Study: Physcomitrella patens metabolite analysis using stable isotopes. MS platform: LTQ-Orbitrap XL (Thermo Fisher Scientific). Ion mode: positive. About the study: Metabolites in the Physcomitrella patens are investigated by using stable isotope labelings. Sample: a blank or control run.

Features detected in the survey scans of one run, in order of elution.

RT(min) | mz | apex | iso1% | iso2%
51.48 | 325.201 | 6.6e3 | - | -
51.48 | 542.369 | 6.4e3 | - | -
51.48 | 662.375 | 6.4e3 | - | -
51.48 | 706.437 | 5.5e3 | - | -
51.52 | 593.158 | 1.6e4 | 45 | -
51.52 | 741.195 | 1.5e4 | - | -
51.52 | 875.731 | 1.5e4 | 47 | -
51.52 | 433.102 | 7.1e3 | - | -
51.52 | 348.238 | 6.5e3 | - | -
51.52 | 560.452 | 5.9e3 | - | -
51.52 | 490.374 | 5.1e3 | - | -
51.52 | 320.207 | 5.1e3 | - | -
51.52 | 470.260 | 4.9e3 | - | -
51.57 | 315.253 | 1.4e4 | - | -
51.61 | 364.342 | 7.3e3 | - | -
51.61 | 532.275 | 5.8e3 | - | -
51.61 | 197.117 | 5.7e3 | - | -
51.65 | 440.373 | 8.9e3 | - | -
51.65 | 624.359 | 8.1e3 | - | -
51.65 | 376.197 | 7.8e3 | - | -
51.65 | 674.520 | 6.5e3 | - | -
51.65 | 284.295 | 5.9e3 | - | -
51.65 | 409.331 | 5.8e3 | - | -
51.70 | 586.431 | 1.5e4 | - | -
51.70 | 697.479 | 1.5e4 | - | -
51.70 | 446.239 | 1.0e4 | - | -
51.70 | 500.358 | 8.9e3 | - | -
51.70 | 364.197 | 8.2e3 | - | -
51.70 | 604.442 | 7.8e3 | - | -
51.70 | 632.473 | 6.8e3 | - | -
51.70 | 596.328 | 6.6e3 | - | -
51.70 | 526.322 | 6.5e3 | - | -
51.70 | 416.337 | 5.8e3 | - | -
51.70 | 610.343 | 5.3e3 | - | -
51.70 | 470.348 | 5.3e3 | - | -
51.74 | 482.405 | 1.7e4 | - | -
51.74 | 275.258 | 9.2e3 | - | -
51.74 | 646.380 | 7.7e3 | - | -
51.74 | 538.520 | 7.6e3 | - | -
51.74 | 446.348 | 5.8e3 | - | -
51.78 | 706.634 | 1.6e4 | - | -
51.78 | 245.226 | 1.4e4 | - | -
51.78 | 679.449 | 9.2e3 | - | -
51.78 | 570.400 | 6.4e3 | - | -
51.82 | 507.477 | 1.6e4 | - | -
51.82 | 560.343 | 1.4e4 | - | -
51.82 | 616.442 | 1.3e4 | - | -
51.82 | 604.406 | 1.3e4 | - | -
51.82 | 502.374 | 1.2e4 | - | -
51.82 | 558.400 | 1.2e4 | - | -
51.82 | 454.265 | 1.2e4 | - | -
51.82 | 407.279 | 1.1e4 | - | -
51.82 | 510.291 | 1.1e4 | - | -
51.82 | 574.395 | 1.1e4 | - | -
51.82 | 723.143 | 1.0e4 | - | -
51.82 | 188.626 | 9.8e3 | - | -
51.82 | 632.401 | 9.8e3 | - | -
51.82 | 710.492 | 9.3e3 | - | -
51.82 | 188.626 | 9.2e3 | - | -
51.82 | 430.244 | 9.1e3 | - | -
51.82 | 188.622 | 9.1e3 | - | -
51.82 | 562.395 | 9.1e3 | - | -
51.82 | 602.390 | 8.8e3 | - | -
51.82 | 188.630 | 8.4e3 | - | -
51.82 | 414.233 | 8.3e3 | - | -
51.82 | 572.379 | 8.2e3 | - | -
51.82 | 188.637 | 8.1e3 | - | -
51.82 | 658.510 | 8.0e3 | - | -
51.82 | 188.623 | 8.0e3 | - | -
51.82 | 188.618 | 7.9e3 | - | -
51.82 | 640.478 | 7.6e3 | - | -
51.82 | 702.479 | 7.4e3 | - | -
51.82 | 588.338 | 7.4e3 | - | -
51.82 | 462.234 | 7.3e3 | - | -
51.82 | 188.641 | 7.2e3 | - | -
51.82 | 632.364 | 7.2e3 | - | -
51.82 | 188.621 | 6.9e3 | - | -
51.82 | 188.620 | 6.9e3 | - | -
51.82 | 558.328 | 6.7e3 | - | -
51.82 | 678.406 | 6.5e3 | - | -
51.82 | 188.648 | 6.3e3 | - | -
51.82 | 198.411 | 6.1e3 | - | -
51.82 | 502.265 | 5.8e3 | - | -
51.82 | 400.269 | 5.2e3 | - | -
51.86 | 198.412 | 1.5e4 | - | -
51.86 | 438.379 | 1.4e4 | - | -
51.86 | 578.389 | 1.4e4 | - | -
51.86 | 616.478 | 1.3e4 | - | -
51.86 | 458.384 | 1.2e4 | - | -
51.86 | 572.452 | 1.2e4 | - | -
51.86 | 953.857 | 1.2e4 | - | -
51.86 | 568.333 | 1.2e4 | - | -
51.86 | 595.137 | 1.1e4 | - | -
51.86 | 725.510 | 1.1e4 | - | -
51.86 | 580.333 | 1.0e4 | - | -
51.86 | 512.307 | 1.0e4 | - | -
51.86 | 520.275 | 9.8e3 | - | -
51.86 | 674.484 | 9.6e3 | - | -
51.86 | 518.369 | 9.4e3 | - | -
51.86 | 188.634 | 9.1e3 | - | -
